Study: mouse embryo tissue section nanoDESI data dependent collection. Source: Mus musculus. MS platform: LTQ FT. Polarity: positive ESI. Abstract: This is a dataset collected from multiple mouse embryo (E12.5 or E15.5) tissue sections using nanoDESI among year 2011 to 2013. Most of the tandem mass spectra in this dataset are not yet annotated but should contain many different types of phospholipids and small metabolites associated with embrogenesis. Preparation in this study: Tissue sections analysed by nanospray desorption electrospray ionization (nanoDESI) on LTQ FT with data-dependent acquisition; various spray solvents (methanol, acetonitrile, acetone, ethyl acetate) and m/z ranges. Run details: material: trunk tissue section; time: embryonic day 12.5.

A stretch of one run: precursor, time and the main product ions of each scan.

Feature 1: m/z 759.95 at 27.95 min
699.523 100
700.413 24
698.716 20
575.567 12
701.490 12
635.600 9
574.691 8
634.676 7
477.512 7
504.247 5
493.393 5
717.525 5
576.503 5
502.548 5
501.484 4
475.274 4
494.491 4
684.818 4
742.476 4
508.325 3
553.917 3
483.334 3
478.323 3
583.012 3
687.026 3
612.842 3
573.673 3
455.395 2

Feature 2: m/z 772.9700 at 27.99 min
713.426 100
712.493 75
714.541 34
711.874 27
487.295 15
649.528 15
647.549 13
728.626 12
729.518 10
727.900 7
673.753 6
648.498 4
588.458 4
465.403 4
589.343 4
489.492 3
488.571 2
730.677 2
469.409 2
466.395 2
646.897 2
424.853 2
505.595 2
590.380 2
463.470 1
543.711 1
587.766 1
387.383 1

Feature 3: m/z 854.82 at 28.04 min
795.482 100
794.589 88
785.596 28
570.373 23
796.598 23
767.582 21
671.582 18
811.538 17
569.335 14
572.344 13
793.915 12
670.630 10
524.340 9
568.349 9
756.558 8
780.518 8
810.478 7
766.539 7
571.403 7
525.317 6
812.622 6
786.535 5
768.574 5
573.349 4
598.381 3
784.881 3
522.465 3
757.653 3

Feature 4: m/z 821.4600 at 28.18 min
777.508 100
761.394 60
538.276 57
762.411 15
536.303 14
779.652 12
778.533 8
540.281 8
564.266 5
539.289 5
373.285 5
522.384 5
763.596 5
465.400 4
697.657 4
537.300 4
566.277 4
554.443 4
457.303 4
733.408 3
637.168 3
495.307 3
449.493 3
675.641 3
359.213 2
568.253 2
563.500 2
535.547 2

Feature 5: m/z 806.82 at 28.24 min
747.500 100
746.517 82
623.632 30
748.518 29
622.608 24
763.545 21
624.580 10
522.334 10
745.602 9
764.497 8
719.668 8
665.417 5
762.631 5
523.401 4
524.299 3
621.561 3
720.591 2
666.413 2
761.518 1
788.495 1
600.817 1
525.401 1
729.594 1

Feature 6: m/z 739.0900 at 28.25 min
615.552 100
680.445 81
679.466 46
695.427 42
597.379 20
614.785 14
720.681 11
641.568 8
613.870 8
389.849 7
421.865 7
651.771 6
555.999 6
646.805 5
431.236 5
484.515 5
595.658 5
483.444 5
313.250 4
702.705 4
534.535 4
441.420 4
538.712 4
442.332 4
356.138 4
556.720 4
454.372 3
696.465 3

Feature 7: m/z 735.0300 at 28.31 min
479.343 100
478.350 95
656.900 56
666.996 50
415.342 47
637.307 41
588.913 37
441.110 31
590.213 28
691.600 24
611.322 23
693.102 18
507.545 18
268.947 17
453.385 17
451.252 14
645.399 13
611.953 10
676.456 8
622.211 8
442.685 6
675.614 5

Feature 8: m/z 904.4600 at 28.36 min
756.573 100
816.494 79
843.408 67
815.479 44
817.500 40
845.491 23
844.481 21
755.860 16
287.012 15
829.594 14
834.558 8
697.552 8
782.530 8
857.432 7
647.264 6
618.260 6
835.677 6
783.677 6
757.428 5
719.459 5
827.725 4
619.330 4
465.317 4
622.500 3
466.373 3
621.516 3
828.818 3
846.919 3

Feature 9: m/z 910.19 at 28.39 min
850.498 100
849.524 98
823.540 90
840.441 88
782.597 82
834.563 56
832.568 52
851.595 41
848.461 40
821.570 38
756.573 38
822.767 33
835.622 31
796.491 29
824.540 20
772.529 20
841.582 19
649.605 16
833.623 15
780.434 14
783.635 13
852.571 12
798.630 11
797.604 11
725.452 10
762.541 10
754.577 8
726.551 8

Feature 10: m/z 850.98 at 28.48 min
782.615 100
790.546 28
791.486 21
783.578 20
792.499 18
781.828 10
789.939 7
668.585 4
763.628 3
666.611 3
667.599 3
723.423 1

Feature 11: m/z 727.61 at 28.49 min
667.505 100
669.414 75
668.503 39
545.628 17
666.730 15
543.477 8
523.435 6
544.727 6
602.532 3
603.505 3
681.181 2
709.148 1
601.494 1
580.550 1

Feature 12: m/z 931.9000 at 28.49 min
287.051 100
783.611 81
784.584 75
862.585 39
782.740 33
785.596 23
872.466 21
845.625 17
863.514 17
873.463 17
885.673 16
843.364 16
884.679 15
871.517 14
864.665 13
856.489 13
647.206 12
818.488 11
883.905 11
772.525 11
768.614 11
804.550 11
725.645 11
870.476 10
794.712 10
762.601 8
810.543 8
846.698 8

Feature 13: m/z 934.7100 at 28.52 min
847.459 100
866.457 73
287.027 54
875.557 54
786.611 54
865.505 49
848.478 46
846.668 45
770.454 43
782.691 41
822.609 35
874.467 34
764.650 32
798.565 31
887.958 27
808.588 26
788.607 26
806.585 26
787.566 24
780.555 24
888.828 22
849.575 21
797.738 19
876.484 18
805.650 18
887.102 17
771.529 17
785.704 16

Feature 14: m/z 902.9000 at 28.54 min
756.634 100
815.468 51
816.520 47
844.432 19
833.769 17
814.697 15
834.843 14
843.484 14
835.752 12
697.505 12
754.566 9
857.013 8
817.441 8
845.877 8
842.411 8
755.516 8
818.685 8
287.054 8
827.821 7
465.481 7
828.565 6
776.305 6
856.041 6
829.904 6
741.019 6
884.150 5
783.612 5
885.117 5

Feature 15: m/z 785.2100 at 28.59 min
724.628 100
725.495 49
600.699 18
723.920 18
601.631 12
599.963 6
726.435 6
579.711 2
578.741 2
741.469 1
602.723 1

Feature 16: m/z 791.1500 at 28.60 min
749.623 100
748.629 91
506.424 49
747.577 45
732.490 42
465.376 31
508.395 28
507.408 27
649.517 24
463.391 24
731.445 22
746.861 21
650.575 21
441.429 18
509.527 15
442.205 11
443.388 11
464.390 8
745.447 8
730.366 8
533.797 8
723.060 8
667.602 7
720.713 6
647.275 6
734.361 6
513.513 6
437.374 6

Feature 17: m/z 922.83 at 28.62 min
810.639 100
835.576 80
854.523 52
782.613 50
809.745 48
853.487 47
836.510 36
834.557 29
863.479 28
774.642 25
811.614 24
754.562 22
837.628 17
756.530 16
796.563 16
808.625 15
848.439 15
864.462 14
758.536 14
862.466 13
757.562 12
794.604 11
838.593 11
855.539 10
783.558 9
785.584 9
772.497 8
786.663 8

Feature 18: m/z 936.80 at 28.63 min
848.432 100
849.413 79
772.522 74
782.526 48
867.471 37
318.888 26
788.654 25
877.506 24
878.568 23
808.588 22
850.481 19
809.630 15
876.589 14
824.540 14
783.626 13
789.798 12
861.468 12
781.724 11
875.704 11
756.633 11
847.408 10
799.529 9
790.691 9
868.651 9
823.644 8
773.577 7
723.596 7
807.720 7

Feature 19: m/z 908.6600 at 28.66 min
820.433 100
821.547 34
848.539 23
625.552 18
849.552 17
847.527 15
754.484 13
810.527 11
287.002 11
833.622 10
603.381 8
839.486 8
623.362 7
760.655 7
622.426 7
624.467 7
796.639 6
890.035 6
724.656 5
890.763 5
744.704 4
744.048 4
626.434 4
762.750 4
865.328 4
283.101 4
850.667 3
465.198 3

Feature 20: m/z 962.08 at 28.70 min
798.514 100
894.391 74
799.565 62
319.059 57
813.660 56
848.507 56
892.285 50
916.740 49
849.537 49
824.100 43
826.354 39
699.658 38
876.594 38
902.494 37
800.381 34
903.593 34
834.763 33
303.060 30
915.862 25
832.455 23
850.322 23
901.033 22
914.294 22
893.144 22
870.451 22
874.068 21
904.665 21
942.606 20

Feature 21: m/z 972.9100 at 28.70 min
904.938 100
826.524 76
824.601 60
808.425 57
905.833 50
903.971 46
829.669 43
825.461 37
790.703 36
955.766 35
954.076 35
811.172 34
928.701 32
810.456 31
911.847 31
914.824 30
717.340 30
845.030 29
926.644 28
809.529 28
955.051 28
812.576 26
856.885 26
805.104 25
902.012 25
941.812 24
797.323 24
773.450 24

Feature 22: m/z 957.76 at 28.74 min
810.608 100
888.514 79
872.494 55
809.597 45
889.479 39
828.434 29
811.601 26
910.436 26
844.479 25
830.449 25
873.460 23
898.515 21
798.533 21
869.562 20
286.965 19
871.533 18
772.648 15
897.437 15
829.517 14
887.866 14
896.453 14
911.487 13
794.506 13
890.425 11
900.668 11
804.604 11
814.505 10
838.621 10

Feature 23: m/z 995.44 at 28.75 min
926.411 100
919.459 99
925.355 89
935.544 70
920.438 62
832.652 54
772.526 44
937.501 42
927.450 42
909.654 42
936.495 41
824.440 35
938.598 33
834.711 32
848.539 32
922.657 30
833.661 29
868.412 28
910.451 28
918.534 27
933.666 27
911.422 27
934.524 26
826.522 24
782.428 24
847.531 23
851.504 22
948.455 21

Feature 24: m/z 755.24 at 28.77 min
695.559 100
571.460 28
696.492 27
694.911 21
572.509 10
549.576 3
550.507 2

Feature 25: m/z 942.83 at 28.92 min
873.594 100
794.554 87
854.524 60
895.465 53
829.560 42
883.558 40
855.564 39
772.537 32
756.542 32
872.982 23
882.506 22
783.638 21
813.508 17
857.464 17
814.572 16
828.613 16
881.845 16
830.596 15
778.629 14
815.621 13
827.422 12
880.873 12
788.591 11
757.606 11
825.694 11
798.867 10
809.393 10
867.588 10

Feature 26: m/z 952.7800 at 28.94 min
883.423 100
782.611 86
804.500 85
894.508 59
783.562 52
798.563 43
865.550 40
864.693 37
825.542 35
810.550 34
815.582 33
867.522 30
839.612 23
824.692 22
840.641 21
893.587 20
878.479 19
884.553 17
799.607 17
805.642 17
823.640 16
892.474 15
877.430 14
784.538 14
812.564 14
756.674 13
866.516 13
809.527 11

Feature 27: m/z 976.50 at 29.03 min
908.441 100
906.470 85
828.492 82
907.496 72
840.501 71
824.401 58
839.710 54
892.323 52
848.574 42
830.477 40
812.620 39
918.599 37
849.707 36
909.521 35
919.443 33
850.511 33
917.740 31
808.559 30
838.599 30
829.528 29
827.404 27
811.589 26
782.640 25
796.608 21
916.503 21
772.598 21
823.717 19
890.515 19

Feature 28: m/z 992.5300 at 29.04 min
922.422 100
924.421 81
923.445 77
856.443 54
850.502 40
918.428 36
932.509 33
906.484 33
840.495 32
828.522 31
925.425 30
782.561 29
907.490 26
854.554 25
934.485 24
810.563 24
908.382 24
933.526 22
844.516 22
931.528 21
848.485 21
772.600 20
855.495 20
919.403 20
824.547 19
798.646 19
849.493 18
808.504 18

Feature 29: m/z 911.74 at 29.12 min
823.480 100
798.545 100
825.476 85
842.463 53
824.461 51
782.527 50
852.570 48
844.478 47
784.534 46
853.528 38
799.573 38
783.590 33
800.494 31
826.513 30
851.594 28
854.558 26
843.536 26
827.675 20
756.647 16
850.931 15
836.578 14
772.601 13
729.701 13
757.706 12
742.711 12
828.649 11
864.915 11
796.687 10

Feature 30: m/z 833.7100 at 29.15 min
773.440 100
774.510 45
649.555 24
650.591 14
775.492 8
651.535 3
552.361 1
756.591 1
791.528 1
747.552 1
757.719 1

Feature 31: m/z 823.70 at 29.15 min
763.414 100
754.551 43
764.469 36
765.481 33
755.591 12
568.285 10
779.492 9
781.544 9
639.447 6
780.498 5
735.439 4
538.401 4
640.396 3
496.237 3
641.323 3
540.384 2
736.565 2
539.310 1
544.342 1
377.326 1

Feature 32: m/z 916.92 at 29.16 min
831.477 100
848.577 40
770.507 34
858.534 28
849.670 21
857.390 18
830.615 18
829.536 16
847.712 16
768.553 15
804.685 14
832.537 14
754.536 13
856.421 12
859.484 10
805.649 10
769.602 9
869.894 9
733.644 8
870.712 8
833.506 7
734.739 7
634.409 6
763.877 5
789.546 5
828.714 5
780.576 5
481.223 5

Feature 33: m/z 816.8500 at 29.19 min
756.563 100
757.565 71
772.383 37
755.648 20
773.499 15
560.330 11
632.530 10
465.364 9
674.528 9
531.305 6
466.312 3
729.540 3
532.321 3
530.322 3
509.371 3
512.425 3
631.674 2
675.622 2
691.546 2
633.589 2
534.513 2
698.491 2
559.407 2
758.565 2
671.639 2
692.577 2
765.575 1
508.358 1

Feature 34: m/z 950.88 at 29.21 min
782.558 100
881.406 62
882.442 52
863.524 48
303.111 40
824.493 35
804.660 34
864.518 29
891.506 27
862.754 25
780.573 25
837.654 24
838.618 24
810.550 24
813.577 23
892.470 23
802.464 22
798.449 22
304.966 21
814.569 21
781.757 19
783.574 19
804.018 19
823.513 17
808.602 17
866.405 17
822.515 14
809.504 14

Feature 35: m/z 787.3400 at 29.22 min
727.506 100
728.502 40
726.755 25
743.448 20
603.570 14
645.507 11
506.389 11
744.469 11
745.612 10
504.365 6
729.557 5
604.654 4
602.696 4
441.431 4
646.557 3
601.621 3
647.559 2
465.327 2
439.263 2
530.464 2
463.417 1
581.530 1
482.406 1
481.463 1
663.712 1
486.439 1
725.417 1

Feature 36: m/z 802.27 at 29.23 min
741.496 100
742.450 47
743.428 25
740.607 8
757.516 6
759.526 6
617.378 5
619.566 4
758.542 3
544.392 3
744.535 2
677.592 2
618.499 2
545.317 2
728.499 2
546.378 2
725.558 1
756.817 1

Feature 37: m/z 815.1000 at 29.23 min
754.445 100
755.503 74
529.422 57
770.449 56
771.490 44
756.486 38
528.378 36
464.296 24
753.370 19
530.384 17
508.388 16
463.349 16
673.554 14
465.468 14
630.592 13
509.404 13
557.442 8
672.564 6
444.387 6
443.318 6
631.517 5
350.349 5
486.264 5
556.364 5
485.405 4
492.213 4
349.366 3
466.351 3

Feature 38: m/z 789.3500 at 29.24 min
506.220 100
441.419 87
745.570 76
747.585 65
729.568 42
508.492 38
649.794 27
443.210 17
507.406 17
731.607 16
730.447 14
504.701 11
695.051 10
728.417 10
665.627 10
480.399 10
534.583 8
746.749 8
685.471 6
607.733 6
327.351 5
464.475 5
719.538 5
437.481 4
463.269 3
484.568 3
648.582 2
645.592 2

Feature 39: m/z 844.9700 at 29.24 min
785.501 100
786.447 43
784.642 32
783.521 18
560.281 16
661.344 11
801.680 10
770.482 6
757.547 6
540.258 6
561.318 5
775.681 5
758.593 4
802.559 4
562.293 4
800.623 4
769.545 3
662.470 3
588.442 2
803.619 2
381.303 2
587.715 2
776.563 2
798.375 2
799.476 2
541.456 2
702.587 2
826.600 2

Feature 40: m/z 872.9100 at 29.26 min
813.537 100
785.429 51
804.520 51
812.728 48
814.511 41
798.520 24
805.488 23
786.526 21
811.740 13
799.625 12
803.657 11
588.345 10
689.375 9
757.624 7
797.635 7
725.572 6
756.520 6
690.444 4
688.478 4
744.265 3
726.602 3
787.600 3
589.422 3
815.862 2
796.640 2
746.463 2
504.661 2
754.670 2

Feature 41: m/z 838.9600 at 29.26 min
778.566 100
779.576 66
780.546 34
770.571 27
769.841 23
654.665 14
795.564 14
655.591 12
754.550 11
794.618 10
777.810 9
554.370 9
725.523 9
781.554 8
553.383 8
556.370 7
796.548 7
656.711 5
508.406 4
552.292 4
726.613 4
488.337 4
751.596 4
555.427 3
487.371 3
509.356 3
753.759 3
491.407 3

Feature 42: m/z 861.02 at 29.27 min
801.500 100
800.486 55
802.523 37
677.614 25
676.610 16
799.669 15
678.594 13
773.502 8
785.635 6
783.553 5
772.457 5
784.643 5
792.565 4
774.369 4
791.677 3
793.572 3
817.412 3
576.421 3
775.394 2
786.512 2
782.512 2
818.554 2
725.737 2
575.420 2
675.167 1
803.644 1
604.379 1
842.732 1

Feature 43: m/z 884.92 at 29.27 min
825.449 100
826.547 58
797.550 57
824.474 46
772.468 38
756.536 35
796.703 31
810.592 24
798.561 23
701.517 23
809.615 19
815.468 15
799.599 13
757.605 12
808.612 12
816.429 11
722.660 10
823.574 8
773.514 7
702.511 7
827.573 7
771.518 7
600.525 7
723.686 6
700.618 6
800.362 6
770.490 5
795.887 5

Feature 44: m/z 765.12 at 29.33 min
721.511 100
480.287 53
508.292 44
705.389 38
507.391 27
481.316 24
415.343 19
623.537 19
509.307 18
437.265 18
720.771 16
479.342 16
442.493 15
722.626 14
443.468 12
640.440 12
441.426 12
482.394 12
506.358 9
581.363 8
719.785 6
666.383 6
465.272 6
463.125 5
416.311 4
641.573 4
746.732 4
622.818 4

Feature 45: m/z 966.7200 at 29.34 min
897.439 100
318.981 93
320.966 83
879.534 67
782.600 60
906.538 55
812.523 52
796.568 48
905.468 45
907.568 41
818.566 38
811.586 37
878.509 36
896.400 35
852.500 27
781.598 26
810.698 26
783.562 24
854.539 23
853.447 23
880.579 23
824.566 22
920.426 22
877.570 22
802.481 22
898.605 21
919.435 21
918.627 21

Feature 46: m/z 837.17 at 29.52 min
776.530 100
777.530 61
778.529 35
653.561 14
652.589 13
552.335 13
793.411 10
768.523 10
654.538 9
554.481 6
769.610 6
795.224 6
487.265 5
775.443 4
725.434 4
553.380 4
508.502 4
794.507 4
792.332 3
373.331 3
489.380 3
507.851 3
556.265 3
795.876 3
488.375 2
651.820 2
555.359 2
580.512 2

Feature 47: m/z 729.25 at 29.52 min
669.482 100
670.407 34
668.727 32
545.467 22
546.500 9
523.607 3
667.602 2
524.631 2
500.495 1

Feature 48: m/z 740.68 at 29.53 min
615.431 100
616.507 39
682.452 17
577.566 10
617.585 9
437.401 7
463.336 6
681.528 5
680.557 4
459.370 4
501.513 3
578.797 3
596.688 3
694.287 3
435.490 2
697.494 2
465.530 2
485.199 2
415.359 2
482.027 2
378.001 2
321.170 2
683.774 2
609.997 2
500.080 2
721.560 2
579.760 2
524.979 1

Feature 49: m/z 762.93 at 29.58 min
506.350 100
719.445 92
637.376 58
441.398 52
480.395 49
479.273 47
718.497 45
638.395 42
437.306 39
478.342 32
720.538 32
505.609 31
507.270 31
639.576 30
415.267 25
481.348 20
477.284 20
413.240 17
438.301 13
504.522 12
616.648 12
440.521 12
689.674 11
703.006 9
463.263 9
614.812 9
717.550 9
688.146 8

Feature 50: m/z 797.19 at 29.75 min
737.372 100
738.446 49
753.509 13
728.588 13
613.547 12
754.526 6
739.552 5
755.628 4
614.795 3
673.540 3
729.495 2
722.591 2
655.823 2
656.535 2
504.499 1
669.692 1
709.656 1
635.352 1
513.474 1

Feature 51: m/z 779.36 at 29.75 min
654.711 100
522.334 92
524.324 45
496.370 42
655.651 38
735.424 32
523.471 29
720.606 17
719.436 16
495.324 13
494.149 12
736.748 10
737.699 10
595.583 9
632.815 9
497.377 9
457.240 9
481.516 7
654.052 7
596.557 6
525.464 6
453.261 6
498.598 6
691.556 5
508.921 5
493.097 4
696.164 4
721.723 4
